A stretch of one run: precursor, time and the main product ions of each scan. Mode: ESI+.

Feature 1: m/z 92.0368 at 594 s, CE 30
M/Z, I(rel)
52.0190, 999
89.0020, 532
59.9308, 378
87.0509, 249

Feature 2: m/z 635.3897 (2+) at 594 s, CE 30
M/Z, I(rel)
89.0598, 999
133.0860, 686
635.3915, 498
177.1122, 256
626.8783, 206
117.0547, 182
221.1387, 121
612.8795, 120
251.6650, 104
205.1075, 102

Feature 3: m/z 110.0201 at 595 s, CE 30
M/Z, I(rel)
69.5697, 999
97.4250, 893
57.9000, 783
99.9752, 764
53.2676, 733
69.4818, 731
66.2693, 719
50.2660, 630

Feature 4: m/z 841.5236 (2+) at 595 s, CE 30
M/Z, I(rel)
841.5240, 999
133.0859, 947
177.1122, 401
833.0098, 345
833.5128, 335
221.1385, 154
251.6647, 119
834.0136, 112
229.6520, 87
117.0910, 84

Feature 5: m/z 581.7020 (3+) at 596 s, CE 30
M/Z, I(rel)
133.0859, 999
177.1121, 435
221.1386, 233
199.1252, 177
576.0285, 155
124.0807, 130
229.6519, 126
243.1516, 118
576.3618, 117
155.0991, 114

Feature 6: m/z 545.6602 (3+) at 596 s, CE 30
M/Z, I(rel)
133.0859, 999
177.1122, 490
221.1387, 271
199.1252, 194
124.0805, 143
243.1516, 140
131.0703, 136
117.0910, 113
155.0994, 102
175.0966, 85

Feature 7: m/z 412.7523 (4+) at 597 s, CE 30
M/Z, I(rel)
133.0860, 999
177.1124, 517
124.0808, 281
146.0938, 156
155.0992, 144
117.0549, 140
221.1387, 134
199.1254, 117
283.1744, 102
131.0700, 86

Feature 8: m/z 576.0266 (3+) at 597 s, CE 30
M/Z, I(rel)
133.0859, 999
177.1122, 501
221.1386, 291
199.1253, 136
124.0807, 115
243.1518, 114
229.6521, 107
251.6647, 102
155.0994, 91
265.1648, 89

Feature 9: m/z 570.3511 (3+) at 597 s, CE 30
M/Z, I(rel)
133.0859, 999
177.1122, 527
221.1386, 357
199.1254, 226
243.1517, 158
124.0806, 146
155.0992, 144
265.1645, 103
146.0938, 76
131.0701, 71

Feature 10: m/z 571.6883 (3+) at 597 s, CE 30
M/Z, I(rel)
133.0859, 999
177.1122, 505
221.1386, 273
560.0082, 166
199.1253, 156
131.0702, 150
560.3431, 129
147.0652, 124
124.0807, 123
554.3320, 107

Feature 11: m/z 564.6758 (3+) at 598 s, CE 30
M/Z, I(rel)
133.0859, 999
177.1122, 623
221.1387, 294
199.1253, 264
155.0992, 196
124.0807, 170
243.1520, 102
146.0938, 98
283.1751, 81
131.0703, 80

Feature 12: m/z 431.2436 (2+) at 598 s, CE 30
M/Z, I(rel)
193.0496, 999
237.0759, 519
89.0598, 483
149.0234, 337
133.0858, 254
194.0530, 94
177.1123, 90
652.4109, 84
87.0442, 72
635.3867, 60

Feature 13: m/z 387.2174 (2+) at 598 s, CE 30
M/Z, I(rel)
110.0362, 999
89.0597, 391
273.1332, 335
295.1463, 251
193.0496, 190
281.1021, 163
325.1285, 155
369.1547, 154
370.1928, 152
237.0759, 146

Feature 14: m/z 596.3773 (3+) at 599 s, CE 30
M/Z, I(rel)
133.0859, 999
177.1121, 525
221.1385, 310
590.7037, 249
591.0378, 200
251.6645, 182
229.6518, 173
199.1252, 148
585.0265, 134
243.1515, 127

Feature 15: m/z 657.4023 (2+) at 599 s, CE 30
M/Z, I(rel)
133.0859, 999
657.4048, 773
177.1122, 349
648.8906, 261
117.0546, 249
221.1386, 173
205.1072, 151
634.8931, 136
117.0910, 121
229.6514, 118

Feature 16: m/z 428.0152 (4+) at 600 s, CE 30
M/Z, I(rel)
133.0859, 999
177.1122, 496
221.1386, 242
199.1253, 229
124.0806, 222
155.0992, 147
243.1519, 134
146.0937, 130
283.1752, 85
164.1038, 74

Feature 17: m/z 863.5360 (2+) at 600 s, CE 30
M/Z, I(rel)
863.5372, 999
133.0859, 972
855.5258, 422
177.1122, 359
855.0233, 329
229.6520, 138
221.1386, 132
856.0275, 116
131.0699, 91
251.6653, 75

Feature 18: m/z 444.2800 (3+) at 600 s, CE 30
M/Z, I(rel)
133.0859, 999
177.1123, 526
117.0546, 347
193.0494, 264
221.1386, 246
102.0675, 233
199.1251, 163
243.1516, 130
124.0807, 122
155.0993, 104

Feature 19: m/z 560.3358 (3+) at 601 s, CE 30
M/Z, I(rel)
133.0859, 999
177.1122, 523
221.1387, 265
199.1252, 192
131.0703, 164
124.0806, 126
243.1515, 119
155.0992, 118
265.1650, 85
129.0546, 83

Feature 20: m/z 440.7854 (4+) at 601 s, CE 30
M/Z, I(rel)
133.0859, 999
177.1122, 651
221.1389, 243
199.1259, 198
124.0807, 177
155.0990, 166
265.1651, 154
193.0506, 130
353.2480, 113
131.0701, 100

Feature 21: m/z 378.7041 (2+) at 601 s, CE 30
M/Z, I(rel)
110.0362, 999
89.0598, 421
251.1202, 358
325.1283, 265
193.0495, 259
281.1018, 242
369.1545, 217
133.0859, 198
67.8061, 188
273.1334, 151

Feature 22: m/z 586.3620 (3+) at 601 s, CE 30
M/Z, I(rel)
133.0859, 999
177.1122, 510
574.6833, 240
221.1386, 229
131.0703, 173
575.0172, 171
199.1253, 155
124.0807, 129
155.0989, 116
147.0652, 115

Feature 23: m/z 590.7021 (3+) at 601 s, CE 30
M/Z, I(rel)
133.0860, 999
177.1123, 530
221.1387, 312
343.1657, 274
199.1254, 170
243.1521, 128
251.6650, 117
124.0808, 110
229.6518, 104
155.0992, 97

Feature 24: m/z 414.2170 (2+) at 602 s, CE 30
M/Z, I(rel)
237.0760, 999
193.0497, 736
89.0598, 603
149.0235, 354
133.0859, 324
110.0363, 153
177.1123, 113
238.0792, 110
87.0441, 84
194.0532, 71

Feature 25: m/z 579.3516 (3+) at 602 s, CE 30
M/Z, I(rel)
133.0859, 999
177.1122, 641
221.1387, 324
199.1253, 314
155.0992, 248
124.0807, 181
243.1518, 122
146.0938, 101
283.1754, 84
164.1044, 83

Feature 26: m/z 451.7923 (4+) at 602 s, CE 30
M/Z, I(rel)
133.0860, 999
177.1123, 587
221.1389, 297
243.1520, 215
199.1254, 194
193.0497, 167
155.0993, 122
229.6521, 113
265.1641, 97
146.0943, 95

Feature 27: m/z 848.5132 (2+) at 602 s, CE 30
M/Z, I(rel)
848.5154, 999
133.0860, 556
840.0032, 254
177.1118, 228
840.5057, 209
221.1392, 121
131.0704, 75
191.0921, 72
117.0909, 67
147.0654, 61

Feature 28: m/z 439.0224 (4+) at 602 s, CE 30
M/Z, I(rel)
133.0860, 999
177.1123, 557
221.1387, 285
199.1254, 244
124.0808, 210
155.0993, 176
146.0938, 123
243.1517, 108
283.1755, 78
164.1049, 66

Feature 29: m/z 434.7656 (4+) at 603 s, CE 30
M/Z, I(rel)
133.0860, 999
177.1123, 493
124.0807, 227
221.1388, 169
155.0991, 153
199.1256, 151
146.0939, 138
283.1752, 80
134.0893, 64
168.1068, 61

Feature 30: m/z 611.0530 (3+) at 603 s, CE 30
M/Z, I(rel)
133.0859, 999
177.1123, 500
221.1386, 305
605.3781, 283
605.7136, 196
199.1252, 186
229.6520, 136
155.0994, 134
251.6648, 133
273.6783, 132

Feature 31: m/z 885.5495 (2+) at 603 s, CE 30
M/Z, I(rel)
885.5519, 999
133.0859, 814
177.1123, 352
877.5384, 308
877.0362, 286
221.1388, 140
229.6520, 107
878.0426, 80
251.6652, 77
131.0702, 73

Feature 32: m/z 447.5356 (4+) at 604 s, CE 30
M/Z, I(rel)
133.0859, 999
177.1122, 563
221.1386, 391
199.1256, 280
124.0806, 213
243.1519, 158
155.0990, 133
265.1652, 110
146.0942, 97
221.6405, 92

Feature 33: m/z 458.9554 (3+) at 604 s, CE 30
M/Z, I(rel)
133.0859, 999
177.1123, 418
221.1386, 284
102.0675, 197
117.0546, 176
199.1253, 164
124.0807, 154
243.1513, 115
155.0990, 101
146.0937, 78

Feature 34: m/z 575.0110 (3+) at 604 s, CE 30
M/Z, I(rel)
133.0859, 999
177.1122, 497
221.1387, 272
199.1254, 163
131.0703, 127
243.1515, 118
124.0806, 117
155.0992, 103
265.1644, 95
175.0964, 87

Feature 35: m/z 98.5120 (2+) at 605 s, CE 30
M/Z, I(rel)
81.0701, 999
67.9988, 607
79.0547, 336
87.0042, 287
72.9377, 202
113.9638, 197
57.9355, 161
70.0658, 160
56.9429, 124
53.0393, 123

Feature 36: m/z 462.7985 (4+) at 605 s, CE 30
M/Z, I(rel)
133.0859, 999
177.1122, 595
221.1387, 374
199.1253, 288
155.0990, 208
243.1515, 205
265.1642, 140
146.0939, 111
273.6780, 108
229.6518, 107

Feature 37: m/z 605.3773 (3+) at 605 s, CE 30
M/Z, I(rel)
133.0860, 999
177.1123, 563
221.1388, 359
199.1254, 198
243.1519, 149
251.6649, 130
229.6521, 130
155.0991, 117
265.1649, 101
273.6780, 98

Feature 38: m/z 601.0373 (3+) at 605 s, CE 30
M/Z, I(rel)
133.0860, 999
177.1123, 465
589.3594, 270
221.1389, 243
601.0391, 192
589.6946, 188
199.1257, 139
131.0704, 123
147.0654, 123
590.0276, 115

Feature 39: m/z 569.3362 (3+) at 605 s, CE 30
M/Z, I(rel)
133.0860, 999
177.1122, 628
221.1388, 339
199.1254, 271
155.0992, 161
124.0807, 160
131.0702, 136
243.1519, 128
146.0939, 121
129.0546, 86

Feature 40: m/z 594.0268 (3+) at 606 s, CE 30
M/Z, I(rel)
133.0860, 999
177.1123, 649
221.1389, 340
199.1255, 302
155.0992, 186
124.0807, 185
146.0939, 133
243.1521, 116
164.1046, 87
283.1758, 77

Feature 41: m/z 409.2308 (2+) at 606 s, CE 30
M/Z, I(rel)
110.0363, 999
89.0598, 447
295.1467, 386
281.1022, 221
392.2041, 195
133.0860, 187
325.1284, 184
273.1336, 162
369.1549, 159
193.0495, 155

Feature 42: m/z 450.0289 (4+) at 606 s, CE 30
M/Z, I(rel)
133.0860, 999
177.1123, 579
221.1388, 290
199.1254, 228
124.0807, 217
155.0992, 150
146.0938, 120
243.1518, 115
283.1760, 77
265.1649, 73

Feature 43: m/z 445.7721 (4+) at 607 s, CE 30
M/Z, I(rel)
133.0860, 999
177.1123, 555
237.0761, 479
193.0497, 387
124.0807, 222
238.0796, 222
221.1388, 166
155.0992, 161
199.1254, 160
149.0236, 156

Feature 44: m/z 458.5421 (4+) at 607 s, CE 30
M/Z, I(rel)
133.0860, 999
177.1124, 595
221.1388, 339
199.1255, 213
243.1518, 185
155.0992, 146
193.0495, 123
265.1647, 117
229.6521, 94
146.0938, 75

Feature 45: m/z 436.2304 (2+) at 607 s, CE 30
M/Z, I(rel)
237.0760, 999
193.0496, 572
89.0598, 557
133.0860, 315
149.0235, 271
110.0363, 145
177.1123, 122
238.0791, 120
87.0442, 89
73.0290, 45

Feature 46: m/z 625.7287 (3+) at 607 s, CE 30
M/Z, I(rel)
133.0859, 999
177.1121, 517
620.0543, 252
221.1385, 244
620.3879, 227
251.6648, 157
199.1252, 151
229.6519, 128
243.1515, 128
625.7283, 112

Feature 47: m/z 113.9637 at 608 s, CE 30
M/Z, I(rel)
67.9704, 999
97.4248, 431
67.7242, 130

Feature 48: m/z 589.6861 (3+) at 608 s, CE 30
M/Z, I(rel)
133.0859, 999
177.1122, 519
221.1387, 299
199.1254, 166
243.1517, 139
155.0989, 127
131.0703, 127
124.0806, 119
265.1646, 102
175.0968, 88

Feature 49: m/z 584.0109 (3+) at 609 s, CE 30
M/Z, I(rel)
133.0859, 999
177.1122, 578
221.1388, 299
199.1253, 266
124.0806, 194
155.0992, 165
131.0703, 148
243.1510, 141
175.0965, 115
146.0937, 114

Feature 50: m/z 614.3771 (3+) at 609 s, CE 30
M/Z, I(rel)
133.0860, 999
177.1123, 575
221.1388, 379
199.1254, 227
243.1519, 175
155.0992, 128
265.1649, 108
146.0939, 82
229.6520, 71
131.0703, 71

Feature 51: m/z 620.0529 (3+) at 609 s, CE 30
M/Z, I(rel)
133.0860, 999
177.1123, 541
221.1387, 360
199.1254, 237
243.1520, 157
229.6521, 146
251.6648, 130
207.6389, 128
265.1653, 107
273.6778, 106

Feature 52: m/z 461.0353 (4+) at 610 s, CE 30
M/Z, I(rel)
133.0860, 999
177.1123, 604
221.1388, 347
199.1254, 259
155.0993, 193
243.1518, 146
146.0939, 143
265.1649, 87
168.1071, 75
164.1045, 70

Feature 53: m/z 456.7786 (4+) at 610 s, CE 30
M/Z, I(rel)
133.0860, 999
177.1123, 602
199.1255, 216
155.0993, 204
221.1388, 204
146.0939, 153
168.1069, 90
283.1756, 83
164.1045, 73
134.0894, 53

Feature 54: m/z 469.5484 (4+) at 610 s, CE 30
M/Z, I(rel)
133.0859, 999
177.1122, 590
221.1387, 357
199.1252, 226
243.1516, 178
155.0991, 165
146.0938, 111
265.1645, 104
229.6521, 96
251.6651, 87

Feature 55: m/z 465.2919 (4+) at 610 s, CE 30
M/Z, I(rel)
133.0859, 999
177.1122, 624
221.1386, 380
199.1253, 262
243.1516, 179
155.0991, 172
265.1645, 140
146.0936, 132
283.1753, 88
229.6522, 84

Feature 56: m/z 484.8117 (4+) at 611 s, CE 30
M/Z, I(rel)
177.1121, 999
221.1386, 650
199.1254, 400
243.1516, 317
155.0991, 295
265.1646, 215
146.0936, 201
251.6644, 191
229.6520, 185
273.6782, 150

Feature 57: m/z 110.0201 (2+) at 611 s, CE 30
M/Z, I(rel)
97.4242, 999
69.1240, 193
77.8106, 191
59.0377, 185
93.1271, 183
71.5786, 180
137.0936, 178
156.8877, 148

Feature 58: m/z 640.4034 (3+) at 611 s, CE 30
M/Z, I(rel)
133.0859, 999
177.1122, 550
634.7290, 331
221.1386, 313
635.0638, 261
640.4044, 245
199.1253, 177
251.6646, 157
229.6520, 151
243.1517, 122

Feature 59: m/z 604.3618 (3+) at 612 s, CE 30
M/Z, I(rel)
133.0860, 999
177.1122, 539
221.1387, 306
199.1252, 182
131.0703, 140
243.1519, 128
175.0967, 104
265.1651, 89
155.0991, 88
146.0939, 87

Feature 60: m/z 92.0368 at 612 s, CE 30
M/Z, I(rel)
89.0020, 999
52.0189, 603
63.0945, 274

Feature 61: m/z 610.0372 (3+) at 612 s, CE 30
M/Z, I(rel)
133.0860, 999
177.1123, 488
221.1385, 247
199.1253, 132
131.0702, 105
155.0991, 100
251.6650, 95
229.6518, 84
243.1523, 82
147.0650, 69

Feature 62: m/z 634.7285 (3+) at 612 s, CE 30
M/Z, I(rel)
133.0860, 999
177.1123, 536
221.1387, 328
199.1253, 190
243.1518, 164
229.6521, 155
251.6651, 117
265.1651, 93
207.6390, 93
155.0992, 92

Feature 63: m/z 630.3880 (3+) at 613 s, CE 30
M/Z, I(rel)
133.0859, 999
177.1122, 543
221.1387, 273
630.3898, 222
618.7097, 215
619.0449, 159
199.1253, 150
131.0702, 137
243.1516, 118
619.3788, 109

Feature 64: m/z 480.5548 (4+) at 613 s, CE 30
M/Z, I(rel)
133.0859, 999
177.1121, 641
221.1385, 452
199.1253, 271
243.1514, 183
155.0992, 145
265.1648, 138
229.6518, 124
146.0937, 88
251.6646, 87

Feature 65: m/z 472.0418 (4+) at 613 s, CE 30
M/Z, I(rel)
133.0859, 999
177.1121, 613
221.1386, 323
199.1252, 247
155.0991, 197
146.0938, 148
243.1515, 138
265.1648, 89
283.1751, 82
164.1044, 71

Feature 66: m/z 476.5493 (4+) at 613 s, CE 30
M/Z, I(rel)
133.0858, 999
237.0758, 768
177.1120, 601
193.0495, 396
238.0791, 341
221.1385, 330
199.1252, 216
149.0234, 159
243.1516, 145
194.0528, 125

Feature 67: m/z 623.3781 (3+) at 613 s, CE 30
M/Z, I(rel)
133.0859, 999
177.1122, 637
221.1386, 339
199.1252, 336
155.0991, 188
243.1516, 112
146.0938, 110
265.1646, 84
131.0701, 77
168.1070, 77

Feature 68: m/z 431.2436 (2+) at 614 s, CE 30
M/Z, I(rel)
110.0362, 999
89.0598, 554
133.0859, 225
414.2187, 225
281.1022, 219
295.1466, 211
325.1283, 207
193.0496, 187
369.1545, 170
273.1333, 133

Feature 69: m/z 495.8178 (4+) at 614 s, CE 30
M/Z, I(rel)
177.1122, 999
221.1386, 629
199.1253, 391
243.1517, 301
155.0990, 260
265.1647, 214
251.6648, 188
229.6521, 181
146.0939, 156
273.6779, 152

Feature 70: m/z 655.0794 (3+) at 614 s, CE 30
M/Z, I(rel)
177.1122, 999
649.7395, 740
221.1387, 604
649.4052, 507
655.0817, 423
650.0737, 335
199.1254, 320
251.6646, 287
229.6519, 286
243.1517, 282

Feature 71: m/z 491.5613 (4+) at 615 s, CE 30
M/Z, I(rel)
177.1122, 999
221.1386, 577
199.1253, 333
243.1518, 255
155.0991, 224
229.6522, 162
265.1646, 158
146.0939, 133
251.6651, 121
273.6780, 110

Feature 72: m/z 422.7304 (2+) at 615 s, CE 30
M/Z, I(rel)
110.0363, 999
89.0597, 678
193.0495, 299
133.0858, 293
325.1286, 273
281.1021, 261
295.1459, 242
273.1331, 229
369.1553, 199
317.1602, 166

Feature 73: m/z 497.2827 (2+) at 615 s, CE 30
M/Z, I(rel)
89.0598, 999
193.0495, 874
237.0758, 723
133.0859, 539
73.0289, 242
149.0234, 237
177.1122, 230
87.0442, 191
221.1386, 109
80.0547, 101

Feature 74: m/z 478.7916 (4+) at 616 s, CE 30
M/Z, I(rel)
133.0859, 999
177.1122, 577
221.1386, 235
199.1253, 221
155.0991, 171
146.0938, 165
168.1070, 85
283.1755, 78
164.1045, 61
134.0892, 55

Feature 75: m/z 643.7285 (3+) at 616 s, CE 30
M/Z, I(rel)
133.0859, 999
177.1121, 599
221.1385, 381
199.1252, 259
243.1515, 179
155.0991, 128
265.1649, 116
229.6518, 93
146.0938, 86
175.0965, 75

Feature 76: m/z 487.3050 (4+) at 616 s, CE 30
M/Z, I(rel)
177.1121, 999
221.1386, 643
199.1253, 435
243.1516, 287
155.0991, 266
265.1647, 193
193.0496, 185
146.0938, 159
237.0758, 159
229.6522, 150

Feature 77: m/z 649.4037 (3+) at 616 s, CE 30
M/Z, I(rel)
177.1121, 999
221.1386, 562
199.1253, 335
229.6517, 300
243.1515, 278
251.6646, 267
155.0991, 190
265.1646, 175
207.6388, 168
273.6782, 140

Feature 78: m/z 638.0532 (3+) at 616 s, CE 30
M/Z, I(rel)
133.0860, 999
177.1123, 734
221.1387, 384
199.1254, 361
155.0992, 207
243.1516, 160
146.0939, 115
168.1070, 95
265.1646, 90
283.1752, 85

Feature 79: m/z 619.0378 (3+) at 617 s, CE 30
M/Z, I(rel)
133.0860, 999
177.1123, 578
221.1389, 271
199.1255, 208
243.1516, 132
131.0703, 130
155.0988, 102
146.0940, 101
265.1630, 93
147.0654, 90

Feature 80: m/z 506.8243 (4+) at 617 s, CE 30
M/Z, I(rel)
177.1123, 999
221.1387, 533
199.1253, 335
243.1519, 272
155.0991, 204
229.6519, 202
265.1654, 174
146.0940, 160
251.6652, 160
498.3109, 134

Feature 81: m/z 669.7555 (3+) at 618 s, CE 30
M/Z, I(rel)
177.1121, 999
664.4141, 681
221.1385, 522
664.0812, 484
669.7560, 405
664.7482, 321
229.6519, 282
199.1252, 281
243.1516, 266
251.6650, 261

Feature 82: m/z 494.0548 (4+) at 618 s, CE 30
M/Z, I(rel)
177.1121, 999
221.1385, 563
199.1252, 367
155.0991, 300
243.1516, 242
146.0938, 238
265.1649, 148
168.1068, 129
221.6399, 120
283.1752, 113

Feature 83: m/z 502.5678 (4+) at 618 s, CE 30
M/Z, I(rel)
177.1122, 999
221.1386, 611
199.1254, 395
243.1516, 305
155.0990, 220
265.1646, 214
251.6645, 198
229.6519, 186
146.0937, 170
283.1752, 117

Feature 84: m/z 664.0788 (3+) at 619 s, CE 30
M/Z, I(rel)
177.1121, 999
221.1386, 686
199.1252, 330
229.6519, 327
251.6645, 282
243.1516, 252
155.0990, 196
273.6779, 192
207.6386, 188
265.1646, 187

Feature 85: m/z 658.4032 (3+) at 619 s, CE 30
M/Z, I(rel)
177.1122, 999
221.1387, 609
199.1252, 457
243.1516, 318
265.1648, 226
155.0991, 211
229.6520, 163
146.0940, 156
251.6646, 138
175.0966, 121

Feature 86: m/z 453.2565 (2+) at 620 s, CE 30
M/Z, I(rel)
110.0363, 999
89.0598, 569
133.0859, 262
281.1022, 234
193.0496, 193
325.1284, 192
436.2302, 170
317.1596, 160
369.1552, 147
295.1466, 143

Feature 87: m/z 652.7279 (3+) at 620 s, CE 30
M/Z, I(rel)
177.1123, 999
221.1387, 613
199.1255, 501
155.0992, 342
243.1516, 232
146.0938, 177
283.1762, 121
265.1647, 111
164.1046, 96
175.0967, 96

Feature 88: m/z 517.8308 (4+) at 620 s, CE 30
M/Z, I(rel)
177.1123, 999
221.1387, 611
199.1255, 376
237.0762, 311
193.0498, 268
243.1519, 264
155.0992, 249
251.6654, 227
229.6520, 207
265.1650, 189

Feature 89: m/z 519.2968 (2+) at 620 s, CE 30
M/Z, I(rel)
193.0497, 999
237.0761, 954
89.0599, 892
133.0859, 544
149.0235, 271
177.1122, 201
87.0442, 185
73.0289, 175
110.0363, 116
238.0795, 98

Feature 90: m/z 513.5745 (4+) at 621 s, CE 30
M/Z, I(rel)
177.1122, 999
221.1387, 540
199.1254, 410
243.1517, 314
155.0991, 250
229.6522, 216
265.1649, 163
251.6649, 159
146.0938, 149
207.6386, 137

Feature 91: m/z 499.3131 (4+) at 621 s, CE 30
M/Z, I(rel)
177.1122, 999
221.1386, 554
199.1253, 324
155.0992, 213
243.1517, 213
146.0938, 202
229.6520, 154
175.0965, 133
283.1751, 109
251.6645, 109

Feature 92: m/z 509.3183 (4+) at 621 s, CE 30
M/Z, I(rel)
177.1123, 999
221.1387, 637
199.1254, 408
243.1517, 295
155.0991, 247
237.0760, 200
265.1652, 195
146.0938, 191
193.0498, 189
229.6519, 162

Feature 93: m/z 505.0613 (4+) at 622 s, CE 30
M/Z, I(rel)
177.1121, 999
221.1385, 591
199.1253, 462
155.0991, 293
243.1517, 264
237.0759, 257
146.0938, 205
193.0496, 156
265.1648, 151
283.1751, 126

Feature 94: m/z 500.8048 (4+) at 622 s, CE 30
M/Z, I(rel)
177.1121, 999
221.1386, 379
199.1253, 364
155.0991, 298
146.0938, 257
168.1069, 147
283.1754, 120
243.1517, 114
164.1044, 107
265.1645, 89

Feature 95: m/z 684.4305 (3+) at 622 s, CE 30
M/Z, I(rel)
177.1122, 999
679.0898, 710
678.7563, 567
684.4319, 549
221.1385, 547
679.4225, 352
199.1253, 323
229.6519, 310
251.6646, 300
243.1517, 256

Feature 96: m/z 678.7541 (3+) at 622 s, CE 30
M/Z, I(rel)
177.1122, 999
221.1386, 667
199.1254, 360
251.6646, 302
229.6518, 293
243.1516, 270
273.6781, 210
155.0991, 193
265.1642, 172
207.6388, 160

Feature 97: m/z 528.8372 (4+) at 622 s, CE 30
M/Z, I(rel)
177.1121, 999
221.1386, 612
199.1252, 413
243.1518, 302
229.6518, 203
155.0992, 198
265.1643, 195
251.6646, 169
285.5154, 165
520.3243, 151

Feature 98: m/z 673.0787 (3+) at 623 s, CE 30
M/Z, I(rel)
177.1123, 999
221.1387, 637
199.1254, 453
243.1520, 332
265.1646, 240
155.0992, 219
229.6523, 144
251.6647, 130
146.0938, 120
207.6388, 107

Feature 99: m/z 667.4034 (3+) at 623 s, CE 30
M/Z, I(rel)
177.1123, 999
221.1388, 610
199.1254, 576
243.1517, 260
155.0990, 240
146.0939, 207
175.0968, 137
199.6264, 129
283.1760, 122
265.1648, 119

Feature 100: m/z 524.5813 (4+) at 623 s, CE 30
M/Z, I(rel)
177.1123, 999
221.1387, 728
199.1255, 412
243.1519, 312
229.6523, 224
155.0991, 221
265.1650, 185
251.6649, 184
193.0495, 176
270.8402, 155

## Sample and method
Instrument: Thermo Scientific Q Exactive Plus
Accession: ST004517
